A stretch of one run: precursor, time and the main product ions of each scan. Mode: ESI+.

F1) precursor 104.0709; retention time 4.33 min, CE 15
Large (25-100%) at m/z 93.6725.

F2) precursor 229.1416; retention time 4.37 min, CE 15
Large (25-100%) at m/z 229.1411.
Small (0-5%) at m/z 56.0064; 75.9448; 77.9617; 80.9735; 83.0837; 92.0354; 93.9914; 100.0477; 111.0299; 112.0542; 112.1063; 120.9772; 131.8915; 133.0887; 133.9164; 133.9822; 136.8357; 146.8900; 148.9095; 149.9117; 150.9139; 154.0283; 157.0682; 165.8673; 165.9015; 166.9222; 185.1448; 192.2260; 194.0043; 202.1900; 203.8093; 212.7986; 212.9326; 214.0005; 218.0401.

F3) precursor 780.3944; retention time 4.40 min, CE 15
Large (25-100%) at m/z 105.0722; 189.1135; 329.6674; 346.1714; 353.2134; 354.1841; 447.2640; 490.2201; 513.7658; 531.6136; 558.9827; 571.9583; 577.3079; 582.1065; 590.9559; 599.2854; 603.2380; 621.1109; 622.7017; 635.5344; 661.1516; 710.5995; 746.8991; 754.7848; 756.1499; 759.2283; 773.4236; 774.0858; 775.0468; 775.4653; 775.6792; 776.3987; 776.7915; 776.9956; 778.7269; 780.3964.

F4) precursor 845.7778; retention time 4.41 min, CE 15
Large (25-100%) at m/z 84.0826; 380.2167; 588.0203; 589.2156; 628.5675; 630.9916; 645.8211; 683.7983; 689.7441; 703.4283; 731.8541; 755.3867; 765.2858; 781.3636; 810.7385; 817.9183; 825.3476; 838.4529; 839.0057; 841.3564; 845.7720; 845.7858.
Medium (5-25%) at m/z 199.0717; 369.1837; 397.9661; 585.2527; 694.3715; 697.9439; 727.5251; 755.8900; 827.3504; 828.8361; 832.7668; 837.0023; 838.9393; 840.1050.

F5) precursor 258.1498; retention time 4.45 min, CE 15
Large (25-100%) at m/z 71.0275; 78.0536; 96.9949; 126.9850; 132.9067; 135.8675; 139.0080; 140.0669; 151.1221; 157.0881; 158.0943; 158.9936; 173.9983; 178.9089; 185.1078; 186.8873; 193.9046; 197.0316; 198.9254; 198.9306; 199.0727; 202.8556; 216.7965; 222.8816; 227.1269.

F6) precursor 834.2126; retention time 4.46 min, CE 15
Large (25-100%) at m/z 487.0561; 625.6979; 699.0184; 766.5885; 776.9995; 795.0085; 801.3799; 826.3776; 834.2087.
Medium (5-25%) at m/z 71.9630; 75.0561; 244.1212; 280.1309; 314.1117; 339.1624; 393.0265; 411.2686; 470.2027; 482.0797; 566.2595; 569.8537; 578.7604; 589.6060; 677.2842; 690.2983; 696.8994; 711.9119; 712.0847; 718.3274; 722.2456; 768.3987; 782.8242; 815.7657; 825.3978; 827.3455; 830.1075.

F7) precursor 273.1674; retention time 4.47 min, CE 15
Large (25-100%) at m/z 273.1682.
Medium (5-25%) at m/z 119.0521; 120.9540; 133.0327; 153.0195; 158.8945; 161.0957; 209.0879.
Small (0-5%) at m/z 80.0482; 91.0534; 98.9115; 107.0731; 112.1109; 114.9601; 117.0583; 139.0202; 140.9162; 146.9266; 147.0540; 173.8623; 173.9262; 183.9910; 184.9206; 190.0648; 192.8925; 192.9447; 193.9136; 201.0666; 201.8889; 216.7945; 216.8572; 227.1250; 229.1239; 236.0383; 256.1718; 261.1008.

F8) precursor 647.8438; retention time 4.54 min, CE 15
Large (25-100%) at m/z 86.0951; 110.0733; 141.0648; 166.0872; 180.1032; 191.0784; 200.0811; 223.0772; 224.1860; 298.1454; 364.2284; 413.2631; 418.7612; 433.7163; 460.2614; 472.0208; 483.2166; 489.5954; 491.1292; 527.7661; 557.8810; 574.2784; 585.4659; 587.9924; 594.9536; 596.5083; 606.0332; 617.0237; 619.1885; 628.7211; 629.3453; 631.8044; 633.9407; 642.9962; 644.4799; 645.0904.

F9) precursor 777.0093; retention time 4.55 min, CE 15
Large (25-100%) at m/z 705.7152; 777.0051.
Medium (5-25%) at m/z 129.1012; 186.0761; 207.1251; 235.1200; 298.1405; 405.7006; 436.1915; 440.8135; 506.8868; 556.2770; 592.3536; 611.2888; 628.7962; 634.8284; 635.0891; 639.2868; 646.3489; 658.6190; 673.8657; 690.3928; 692.3833; 708.8931; 734.9590; 735.8661; 738.3291; 743.3913; 745.3643; 745.8683; 749.6666; 751.3027; 753.2701; 757.0730; 758.1219; 766.8363.

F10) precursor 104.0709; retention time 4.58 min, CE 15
Large (25-100%) at m/z 69.5294.

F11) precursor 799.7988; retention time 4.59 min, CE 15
Large (25-100%) at m/z 799.7975.
Medium (5-25%) at m/z 271.0662; 303.1511; 306.1912; 331.0826; 340.2144; 387.6747; 394.1506; 414.2565; 507.2745; 507.7729; 517.8307; 541.1234; 579.3303; 626.2895; 628.5000; 651.9919; 681.6089; 685.8428; 688.5286; 702.9722; 711.2808; 724.3354; 730.3815; 731.5794; 754.0309; 757.6948; 762.3558; 778.6625; 779.6409; 779.7531; 787.4977; 791.5757; 793.4458; 796.1855; 798.2230.

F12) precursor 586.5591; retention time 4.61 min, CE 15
Large (25-100%) at m/z 99.0898; 147.0457; 159.1130; 169.0726; 185.1667; 209.0977; 222.0891; 233.1764; 237.0953; 239.0680; 241.1330; 242.1360; 269.7982; 277.1784; 298.7719; 315.1078; 336.7835; 342.1346; 349.2186; 369.2606; 376.1267; 413.6847; 417.8899; 442.2183; 463.2717; 493.3350; 500.2810; 566.3372.
Medium (5-25%) at m/z 174.0544; 348.1342; 392.8520; 394.0998; 400.2039; 426.2524; 575.2542; 584.3543.

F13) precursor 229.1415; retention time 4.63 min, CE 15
Large (25-100%) at m/z 229.1411.
Small (0-5%) at m/z 51.0564; 52.9408; 80.9972; 82.8861; 104.1051; 105.0664; 105.0709; 106.0623; 106.1169; 108.0817; 115.0420; 117.9578; 124.0857; 125.0425; 132.9040; 135.0696; 135.1024; 143.9397; 145.0702; 146.0734; 148.9099; 150.9488; 166.1606; 169.1572; 172.9992; 173.9174; 176.0598; 181.7836; 188.0751; 190.9758; 194.8796; 199.2484; 211.0691; 220.8216; 224.0339.

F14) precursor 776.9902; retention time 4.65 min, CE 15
Large (25-100%) at m/z 212.1024; 359.2244; 414.2367; 501.2966; 532.4280; 561.8989; 582.6420; 630.5778; 634.5918; 635.0768; 677.1033; 687.8484; 689.3669; 703.9368; 708.8772; 711.8635; 725.4461; 733.8815; 734.6989; 737.9719; 742.8425; 744.9622; 747.6884; 753.7810; 757.4059; 768.4094; 771.5084; 773.4031; 773.5974; 773.6173; 773.8051; 774.4153; 774.5778; 774.9794.

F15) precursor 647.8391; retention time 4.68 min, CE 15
Large (25-100%) at m/z 70.0644; 110.0699; 120.0844; 129.1024; 139.0854; 160.1089; 231.1260; 243.0927; 245.0794; 245.1011; 262.1600; 287.1513; 312.1501; 379.2198; 400.0912; 410.7209; 478.2015; 523.7712; 535.6063; 542.6346; 570.8183; 595.5369; 596.4382; 598.2667; 600.0741; 601.3184; 609.0303; 609.8133; 612.7989; 627.8409; 630.4475; 632.2993; 634.5878; 634.8314; 635.1428; 647.8409.

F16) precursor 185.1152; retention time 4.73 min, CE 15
Large (25-100%) at m/z 91.0543; 115.0538; 121.0294; 128.0611; 129.0229; 129.0447; 129.8913; 143.0732; 144.1034; 146.9901; 150.9101; 152.0595; 171.0780; 173.1085; 174.1137; 185.1145.

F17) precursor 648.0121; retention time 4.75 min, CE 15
Large (25-100%) at m/z 84.0802; 86.0974; 110.0719; 115.0515; 129.1020; 155.0861; 166.0690; 199.1788; 213.0855; 247.1507; 270.1259; 324.2288; 341.6815; 456.2449; 463.7542; 497.0143; 521.7524; 528.9353; 531.5906; 531.9499; 571.2779; 579.7566; 590.3471; 605.7548; 613.3021; 615.2590; 625.0815; 634.5724; 634.5864; 634.8187; 634.8359; 640.7126; 642.6686; 645.1666; 645.4791; 648.0129.

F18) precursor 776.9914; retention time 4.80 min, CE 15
Large (25-100%) at m/z 776.9899.
Medium (5-25%) at m/z 699.8741; 717.4800; 754.7874; 754.8159; 772.6118; 773.3871; 773.6010; 773.8001.
Small (0-5%) at m/z 84.0437; 86.0979; 110.0712; 543.6584; 602.5834; 639.8088; 646.0033; 658.9485; 694.0122; 706.3126; 708.0960; 708.9630; 714.2004; 722.8629; 725.9329; 733.3956; 735.7829; 747.6324; 748.7933; 751.1911; 751.6060; 760.0130; 770.7917; 770.9600; 771.3725; 774.0065; 774.1959.

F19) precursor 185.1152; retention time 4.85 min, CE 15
Large (25-100%) at m/z 54.9381; 68.9251; 68.9632; 71.0416; 78.8868; 78.9619; 79.9505; 80.0788; 90.0493; 93.0606; 93.1010; 93.8615; 97.0250; 102.0767; 102.9042; 106.9408; 111.8452; 118.1140; 122.8496; 132.0193; 135.9780; 137.9141; 139.1248; 142.9867; 146.8928; 147.0277; 147.8822; 155.0171; 155.0636; 156.0435; 161.9949; 165.9870; 173.1201.
Medium (5-25%) at m/z 60.0622; 88.9798; 165.0241.

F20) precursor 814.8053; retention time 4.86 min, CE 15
Large (25-100%) at m/z 814.8054.
Medium (5-25%) at m/z 391.7276; 450.2617; 745.2112; 777.1591; 799.7982; 805.0797; 811.0169; 811.4047.
Small (0-5%) at m/z 84.0820; 141.0683; 240.1322; 528.3033; 544.7817; 597.5374; 597.8257; 641.3310; 693.7908; 695.3570; 736.2931; 747.6973; 752.4125; 765.1945; 766.9953; 774.5678; 776.6075; 782.5654; 785.4069; 791.7805; 808.0590; 808.8842; 811.1970; 811.5979; 811.7926; 813.0225; 813.0515.

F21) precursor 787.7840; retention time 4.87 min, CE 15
Large (25-100%) at m/z 784.5724; 787.7825.
Medium (5-25%) at m/z 353.2163; 405.8625; 429.7607; 531.7868; 547.2345; 618.8305; 628.0988; 633.8897; 671.3594; 681.6135; 703.1790; 745.4044; 750.6868; 755.8058; 757.1777; 762.3703; 763.6339; 769.9660; 774.8228; 776.0430; 777.1856; 777.7816; 777.9858; 780.7646; 781.7864; 783.0747; 784.1918; 784.3734; 784.7703; 784.7886; 784.8857; 784.9843; 785.3560; 785.9658.

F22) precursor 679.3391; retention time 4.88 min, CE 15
Large (25-100%) at m/z 84.0445; 84.0798; 120.0799; 129.1024; 150.0775; 152.0681; 200.0756; 206.1077; 221.1037; 309.1350; 344.8229; 372.8886; 416.2098; 500.2737; 518.2866; 558.8002; 562.5178; 574.6025; 597.8579; 600.3116; 603.2695; 612.7960; 613.3294; 615.8246; 626.8204; 646.3291; 647.6912; 654.5129; 655.9830; 670.3504; 671.3799; 675.5000; 675.9981; 676.1733; 676.3066; 676.4438.

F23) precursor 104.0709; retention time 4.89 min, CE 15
Large (25-100%) at m/z 55.1932.

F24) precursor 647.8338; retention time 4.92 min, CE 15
Large (25-100%) at m/z 647.8348.
Medium (5-25%) at m/z 86.0965; 129.1020; 201.1231.
Small (0-5%) at m/z 84.0447; 84.0808; 110.0714; 112.0865; 115.0875; 120.0812; 122.0729; 138.0912; 198.1230; 249.1006; 385.2523; 447.2191; 609.2260; 623.5066; 624.1452; 626.4936; 628.6604; 628.9782; 629.1457; 632.4709; 633.7229; 637.3148; 639.1620; 639.5849; 640.1027; 642.9938; 643.4932; 643.8558; 644.6553; 644.8208; 644.8369; 645.3184.

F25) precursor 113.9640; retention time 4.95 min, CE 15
Large (25-100%) at m/z 86.0429; 89.9710; 94.5495; 100.6678.

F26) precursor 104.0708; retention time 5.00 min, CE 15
Large (25-100%) at m/z 79.2302.

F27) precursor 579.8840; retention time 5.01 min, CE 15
Large (25-100%) at m/z 70.0656; 86.0954; 118.0862; 119.0496; 175.1187; 175.1438; 183.1123; 192.1052; 208.0007; 227.1023; 235.1779; 235.8354; 299.0464; 317.1322; 343.0932; 344.7589; 359.1578; 370.4154; 371.9143; 399.2473; 399.8325; 403.2306; 408.7981; 440.2195; 452.4775; 458.1709; 468.7612; 469.2390; 476.7466; 477.9960; 482.0896; 491.7714; 558.2634; 563.2370; 569.5068; 577.2269.

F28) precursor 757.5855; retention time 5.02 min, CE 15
Large (25-100%) at m/z 129.1015; 130.0506; 133.0654; 136.0772; 165.1023; 401.7446; 402.7507; 406.2030; 503.7567; 530.2521; 542.3395; 552.3107; 557.2274; 559.3257; 592.0760; 613.6673; 637.8318; 637.9723; 658.3207; 676.0292; 728.3759; 731.7401; 731.9686; 733.7675; 738.3281; 741.3426; 742.3387; 745.7449; 749.3849; 751.4131; 753.7829; 753.8004; 754.1782; 754.3799; 757.5757; 757.5864.

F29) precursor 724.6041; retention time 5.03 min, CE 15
Large (25-100%) at m/z 86.0975; 144.0869; 217.0823; 220.0942; 268.1474; 273.1329; 292.9832; 309.0042; 346.1440; 355.2732; 382.0816; 409.1905; 412.7127; 431.7435; 433.9331; 442.2265; 503.2631; 530.2632; 530.7911; 538.5867; 540.2397; 546.2428; 562.2986; 566.8934; 569.2451; 576.6230; 617.5967; 637.8068; 643.2478; 656.2521; 667.5787; 680.8169; 684.3711; 696.3343; 704.0085; 713.0071.

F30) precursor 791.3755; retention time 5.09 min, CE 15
Large (25-100%) at m/z 287.0716; 294.0541; 382.0997; 417.0910; 459.2542; 503.7299; 529.7908; 569.6929; 583.3253; 592.2427; 599.0557; 607.6005; 656.6482; 678.2815; 744.6611; 746.9052; 754.7184; 767.8668; 768.3149; 769.7654; 774.6462; 774.6583; 778.9590; 779.9897; 781.3259; 784.3603; 785.1345; 785.6036; 786.5984; 787.5867; 787.7379; 787.7936; 787.9736; 789.5287; 789.8191; 791.3823.

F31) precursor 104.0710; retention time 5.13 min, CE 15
Large (25-100%) at m/z 98.6182.

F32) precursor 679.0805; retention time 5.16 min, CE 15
Large (25-100%) at m/z 70.0675; 120.0788; 129.1045; 284.1670; 301.0696; 411.7347; 460.2400; 468.2648; 480.2253; 484.7581; 497.7512; 504.3430; 539.2710; 554.2312; 640.3372; 641.8096; 674.1044.
Medium (5-25%) at m/z 165.1003; 176.1033; 245.0976; 258.1421; 278.1255; 324.1532; 345.1563; 441.1744; 513.2609; 530.2233; 544.8853; 562.7744; 579.7985; 611.7992; 625.9548; 628.3347; 631.7497; 667.3763; 674.3200.

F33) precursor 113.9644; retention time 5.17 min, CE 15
Large (25-100%) at m/z 114.1274.

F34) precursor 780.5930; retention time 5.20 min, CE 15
Large (25-100%) at m/z 780.5905.
Medium (5-25%) at m/z 84.0809; 110.0740; 129.1017; 459.2555; 766.5064; 773.4047; 773.9969; 776.7953; 776.9926; 777.1738; 777.1970; 777.3770; 777.4039; 777.5795.
Small (0-5%) at m/z 187.1444; 241.0788; 450.7523; 616.8854; 624.5997; 630.7715; 658.8357; 675.9137; 691.6393; 702.6427; 704.1033; 729.6608; 734.6579; 744.8701; 753.9855; 765.0771; 773.9833; 774.5913; 775.6883; 776.6122; 777.7881.

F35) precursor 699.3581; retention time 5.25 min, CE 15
Large (25-100%) at m/z 634.5908; 634.8408; 694.6036; 694.8466; 694.8578; 695.0992; 695.3563; 699.3535.
Medium (5-25%) at m/z 56.9575; 86.0956; 110.0732; 183.1498; 245.8277; 441.9347; 530.2368; 531.7662; 590.0616; 625.3102; 630.3385; 631.3078; 632.5192; 635.0846; 635.3352; 635.5927; 671.8126; 681.1044; 684.1700; 686.0589; 687.8563; 688.3456; 690.3615; 690.5964; 690.8428; 692.5184; 692.9047; 695.6000.

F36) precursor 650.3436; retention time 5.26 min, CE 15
Large (25-100%) at m/z 74.0624; 95.0611; 101.1058; 102.0546; 110.0723; 120.0817; 160.8701; 187.1448; 191.0954; 201.1251; 222.0973; 229.1329; 240.1318; 241.1306; 258.1572; 289.1429; 319.2078; 375.2035; 391.0648; 393.2368; 469.7465; 493.2824; 549.9856; 560.0186; 572.6433; 574.4245; 581.3010; 598.0721; 608.2687; 621.8221; 628.9811; 632.8119; 643.4990; 647.1689; 647.3349; 647.3635.

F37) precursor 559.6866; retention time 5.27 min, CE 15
Large (25-100%) at m/z 86.0983; 110.0727; 119.0862; 155.0828; 189.1080; 195.0781; 221.0526; 229.1230; 240.8747; 253.1700; 295.1444; 296.1933; 322.1476; 335.6929; 375.1965; 377.2587; 395.8007; 419.4140; 435.1656; 442.3248; 453.7766; 458.7354; 466.1240; 473.0158; 487.2373; 503.2037; 514.7640; 516.3083; 520.2547; 522.2397; 522.2583; 539.7581; 539.7756; 540.7557; 545.4846; 548.2491.

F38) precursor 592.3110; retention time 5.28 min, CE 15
Large (25-100%) at m/z 68.9215; 84.0808; 94.9651; 136.0782; 146.0586; 190.9978; 193.1234; 211.9382; 213.1017; 223.1617; 275.1525; 286.1537; 288.9260; 317.1442; 351.1691; 397.2060; 406.2032; 415.1720; 415.9833; 417.2570; 422.1539; 422.7317; 424.7562; 439.1838; 444.8075; 448.1952; 492.2175; 505.4430; 513.1367; 524.1265; 525.2630; 535.3311; 539.5876; 549.2941; 561.2897; 572.3140.

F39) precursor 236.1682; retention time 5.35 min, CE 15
Large (25-100%) at m/z 59.0303; 75.0277; 87.0630; 89.0422; 89.1166; 100.0296; 104.0686; 105.0719; 115.0560; 115.0941; 116.0594; 131.0529; 134.8915; 143.0901; 144.1192; 148.1109; 180.9574; 182.0726.
Medium (5-25%) at m/z 82.9423; 88.0607; 89.1096; 93.0003; 108.0812; 108.9640; 134.0936; 135.0148; 135.0903; 138.8886; 143.8912; 149.9053; 150.9808; 152.0602; 152.9611; 177.9181; 193.9351; 207.0766.

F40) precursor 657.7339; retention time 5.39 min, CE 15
Large (25-100%) at m/z 84.0447; 303.2133; 560.9775; 578.9059; 609.9139; 630.1415; 631.1016; 637.7799; 651.1613; 654.5266; 657.7314.
Medium (5-25%) at m/z 66.0188; 145.8907; 199.1315; 265.9010; 272.1328; 296.3598; 354.1364; 404.9495; 430.5288; 439.3444; 442.8767; 444.8813; 445.3317; 470.0174; 537.7990; 563.0269; 567.8973; 577.3190; 583.2458; 593.7142; 599.6266; 616.7205; 630.6377; 639.0723; 654.9312.

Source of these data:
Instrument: Waters SYNAPT G2-S
